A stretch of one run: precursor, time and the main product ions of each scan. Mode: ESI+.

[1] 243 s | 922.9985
165.9440 68
212.9109 71
229.9245 71
234.9645 61
246.9161 123
247.9320 255
248.9126 105
250.9073 152
257.9569 66
299.9254 70
321.9282 239
339.9276 64
341.9326 121
342.9183 82
433.9477 162
453.9450 194
462.9846 68
545.9500 155
565.9670 148
566.9675 75
655.9766 77
675.9898 152
677.9744 506
678.9825 98
767.7421 80
789.9882 999
790.9844 184
921.1229 71

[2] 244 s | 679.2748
337.1039 439
338.1074 85
365.1342 999
366.1392 206

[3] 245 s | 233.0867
99.9903 826
105.0345 999
106.0331 442
149.9388 384
160.9877 576
178.9978 404
179.1027 519
190.0969 500
192.8915 307
197.0112 730
204.0163 327
209.0646 980
215.0299 384
217.0375 557
218.0698 500
229.0667 327

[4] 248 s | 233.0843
105.0323 999
124.0860 147
136.0706 221
172.9527 270
177.1626 196
178.9993 328
181.0103 196
188.9792 229
197.0097 614
204.0010 221
209.0659 778
210.0176 237
215.0260 671
218.0741 369
230.0809 156

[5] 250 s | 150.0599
77.0376 99
79.0528 107
95.0488 79
105.0313 999
128.0168 99
150.0617 707

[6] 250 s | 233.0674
105.0342 999
112.9893 373
148.9037 328
191.0193 343
201.0106 283
209.0601 447
218.0740 954
226.9081 447
227.1132 403

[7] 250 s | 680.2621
337.1042 682
338.1062 115
365.1342 999
366.1393 300
367.1391 70

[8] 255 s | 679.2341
278.8815 57
337.1043 355
338.1035 127
365.1360 999
366.1418 267

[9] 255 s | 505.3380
150.9725 28
160.0227 43
173.9268 31
187.0190 44
239.0459 44
251.1811 34
261.0598 34
267.0553 26
281.0454 28
290.1076 43
310.9803 38
316.9366 26
316.9580 35
334.9905 32
337.1059 115
368.4567 49
370.9223 32
375.1747 58
377.1188 28
389.1761 37
393.0574 41
424.9375 34
426.9646 34
452.4238 43
476.8659 31
502.9695 51
503.4689 32
505.3352 999

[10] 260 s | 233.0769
104.9516 44
105.0321 171
161.9939 38
169.0612 62
175.1071 58
179.0031 191
191.9560 42
192.9702 47
197.0153 155
207.1263 38
209.0619 169
211.0442 58
215.0227 129
218.0705 102
233.0751 999

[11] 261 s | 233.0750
105.0352 111
132.9914 40
149.0556 36
150.9294 38
154.9436 52
170.9180 40
175.0490 56
185.0118 48
209.0653 173
210.0668 48
215.0191 105
233.0786 999

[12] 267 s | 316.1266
105.0317 113
149.0592 999
150.0627 117

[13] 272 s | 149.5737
105.0324 999
121.0272 63
129.0628 103
132.0412 118

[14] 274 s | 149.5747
95.0468 66
105.0328 999
106.0383 61
127.9723 61
144.9661 71

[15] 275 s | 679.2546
337.1035 562
338.1107 118
365.1341 999
366.1386 227
367.1382 55

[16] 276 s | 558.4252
85.0985 226
117.0876 408
165.0954 204
172.9523 175
179.0031 241
274.9473 197
303.0246 190
311.0329 168
319.0329 175
337.0461 139
337.1064 999
340.8371 146
349.2614 168
359.2444 146
366.9883 255
382.9809 197
407.0618 350
408.7753 139
413.9118 182
415.0655 153
454.1968 226
475.9803 168
479.8419 219
483.8989 248
484.5567 197
504.0011 219
527.2463 182
541.4225 168

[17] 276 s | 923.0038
228.9066 47
232.9183 36
236.9593 37
245.9337 51
247.9310 125
249.9306 37
250.9105 46
259.9463 36
292.9171 34
319.9338 40
321.9282 71
337.0967 33
341.9379 53
431.9489 49
433.9486 55
453.9460 45
545.9580 79
563.9644 81
565.9628 112
566.9564 36
600.9994 33
655.9797 65
677.9797 192
678.9724 92
770.9760 43
789.9930 430
790.9816 53
923.0114 999

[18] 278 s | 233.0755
77.0341 241
84.9531 301
105.0156 241
105.0331 999
135.1184 265
171.0027 277
179.1021 289
179.9979 421
183.0745 229
191.0299 301
204.1189 469
209.0650 277
218.0670 337
222.0454 229
231.2233 325

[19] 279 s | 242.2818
105.0326 126
135.0740 90
165.0520 126
171.1174 66
197.0119 72
203.0238 69
223.1257 69
242.2811 999

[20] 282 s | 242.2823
113.9651 41
114.9489 60
117.0604 57
122.9134 62
133.9905 60
139.0063 53
142.9446 117
154.9359 79
160.9465 48
176.9687 57
178.9681 67
188.9221 43
202.9083 53
205.1182 55
207.9610 57
212.9347 62
218.0012 41
218.9282 53
220.0238 65
232.0640 57
242.2845 999

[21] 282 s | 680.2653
337.1034 525
338.1093 154
339.1120 41
365.1356 999
366.1403 245
367.1402 58
522.4404 46

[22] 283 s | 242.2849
87.0521 57
99.0464 62
105.0318 47
116.9733 55
134.0543 50
151.0059 62
163.0747 43
178.9865 64
181.0768 47
186.9280 81
188.1233 78
190.0242 71
199.9782 50
215.0194 81
235.9719 57
237.9644 47
239.0326 43
242.2822 999

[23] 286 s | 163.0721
77.0305 77
105.0319 999
139.9841 56
140.9993 74
149.0361 64
163.0747 925

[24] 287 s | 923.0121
175.9873 96
211.9409 60
229.9148 132
230.9252 59
247.9305 63
250.9152 95
256.9674 53
258.9692 53
299.9314 60
319.9340 145
321.9248 169
341.9333 164
360.0378 60
451.9593 56
452.0178 61
453.9466 139
543.9533 123
545.9666 107
552.0039 54
565.9601 244
675.9830 52
677.9805 434
678.9628 74
679.9685 52
789.9933 642
790.9834 137
807.9833 75
923.0135 999

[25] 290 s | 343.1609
105.0325 222
149.0574 50
163.0742 999
164.0782 130

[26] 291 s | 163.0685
105.0311 999
117.0707 65
121.0279 95
130.0566 119
149.0643 99

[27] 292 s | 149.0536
105.0313 999
128.5909 82

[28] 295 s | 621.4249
155.0717 62
215.0275 59
226.8843 101
246.9185 59
249.0448 59
258.8902 59
271.9660 59
275.1598 62
281.1649 70
288.9193 54
297.0060 52
324.0300 52
340.8776 72
351.9633 52
373.0125 52
398.0094 62
414.9701 70
462.5001 54
465.7428 85
469.3634 59
480.0713 54
486.5306 75
495.0753 70
547.0043 65
558.0222 52
604.9624 54
605.3881 52
621.4233 999

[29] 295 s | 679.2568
337.1071 512
338.1184 70
365.1350 999
366.1318 196

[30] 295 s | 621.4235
105.0313 59
120.9675 71
131.9587 71
152.9739 73
204.9705 59
209.0890 85
210.9028 68
248.8862 71
305.9083 68
357.0389 64
381.9614 61
391.9737 56
393.9702 78
404.8162 73
432.0290 81
433.0426 61
447.3009 56
460.5159 117
520.0038 64
530.8326 68
539.1142 76
546.9254 78
558.0295 61
568.8798 81
578.9983 56
584.1351 61
584.9454 56
621.4175 999

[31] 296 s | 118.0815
88.7001 999
100.9401 703

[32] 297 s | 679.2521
337.1029 461
338.1091 77
365.1349 999
366.1347 213

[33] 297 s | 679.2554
337.1067 529
338.1068 100
365.1368 999
366.1017 45
366.1362 261

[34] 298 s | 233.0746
95.0460 71
105.0286 71
150.9825 118
152.9744 71
154.9301 53
160.9909 189
178.9972 71
199.0343 99
202.7810 118
209.0629 179
211.0276 99
215.0244 210
228.9470 68
233.0785 999

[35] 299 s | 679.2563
337.1057 462
338.1081 87
365.1367 999
366.1370 244

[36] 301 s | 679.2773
337.1029 592
338.1083 106
365.1359 999
366.1373 231
367.1442 48

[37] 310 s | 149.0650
84.9582 120
105.0335 999
126.9694 107

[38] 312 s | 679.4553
337.1033 417
338.1117 123
365.1356 999
366.1399 193
679.4606 180

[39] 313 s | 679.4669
337.1070 510
338.1075 105
365.1369 999
366.1385 222
679.4576 184

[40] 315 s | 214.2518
85.0991 108
86.1026 63
98.9746 28
105.0362 40
135.1175 29
136.9208 24
169.1026 30
172.9496 32
183.0371 26
185.0990 27
191.9202 39
195.9370 79
214.2510 999

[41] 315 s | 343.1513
105.0317 197
107.0314 42
163.0484 126
163.0743 999
164.0793 57

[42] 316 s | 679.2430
337.1038 555
338.1073 125
365.1348 999
366.1414 244
367.1443 42
371.9958 45

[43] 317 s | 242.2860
85.0997 25
130.0658 23
136.9282 20
146.9951 18
205.1929 47
219.1112 26
222.0352 36
231.9761 21
242.2841 999

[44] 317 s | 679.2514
337.1039 551
338.1099 113
365.1339 999
366.1390 179

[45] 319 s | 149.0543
77.0316 92
105.0322 999
121.0287 53
128.0238 59
129.9334 73
133.0167 66
133.9685 89

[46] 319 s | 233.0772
99.1126 70
101.0576 83
105.0352 104
106.9598 67
133.9660 70
156.9999 72
157.0932 72
163.0718 70
189.0319 48
197.0119 72
198.0201 78
209.9491 43
210.9570 123
211.9370 62
215.0222 110
233.0800 999

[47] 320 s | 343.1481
105.0339 153
163.0269 50
163.0738 999
164.0769 120
279.9087 47

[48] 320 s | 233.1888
105.0334 423
107.0366 250
119.0347 358
149.9422 206
157.0121 250
164.9841 206
173.1160 185
177.0047 217
178.9966 282
187.1142 391
188.0041 174
197.0041 565
199.9513 239
200.0504 293
209.0646 999
209.0981 185
212.9868 228
216.1300 271
217.1557 358
218.0381 358
218.0677 195
221.0183 271
233.1892 879

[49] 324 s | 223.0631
105.0318 138
136.9314 261
159.9801 207
160.9860 146
163.0795 230
179.0046 177
180.9853 154
183.0730 184
199.9924 177
200.9741 138
206.1887 161
207.0358 438
209.0653 284
211.0982 138
218.0038 161
218.9609 169
223.0650 999

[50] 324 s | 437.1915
105.0417 84
109.0990 71
133.0943 96
142.9382 78
153.0582 74
197.0119 109
198.1372 68
200.8696 62
214.9920 74
223.0139 109
267.0654 78
282.8740 65
287.1305 99
326.8779 56
337.0987 50
347.1030 93
348.3380 81
363.2436 65
367.1720 50
376.9405 59
386.8752 84
435.0405 90
435.0852 62
435.1456 56
435.2037 93
435.2337 78
435.2750 53
437.1953 999

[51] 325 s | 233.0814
105.0086 56
105.0318 174
130.9789 52
178.9982 37
181.0370 54
183.9866 63
188.9236 39
190.9551 50
191.1013 54
197.0145 37
198.0147 39
208.9349 70
209.0648 224
215.0245 61
218.0621 52
226.9117 65
233.0786 999

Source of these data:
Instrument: maXis
Study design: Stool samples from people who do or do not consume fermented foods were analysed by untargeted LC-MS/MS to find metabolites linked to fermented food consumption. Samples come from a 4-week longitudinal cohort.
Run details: run type: pooled QC
Study: Danone fermentation study
Keywords: fecal, fermentation, fermented foods
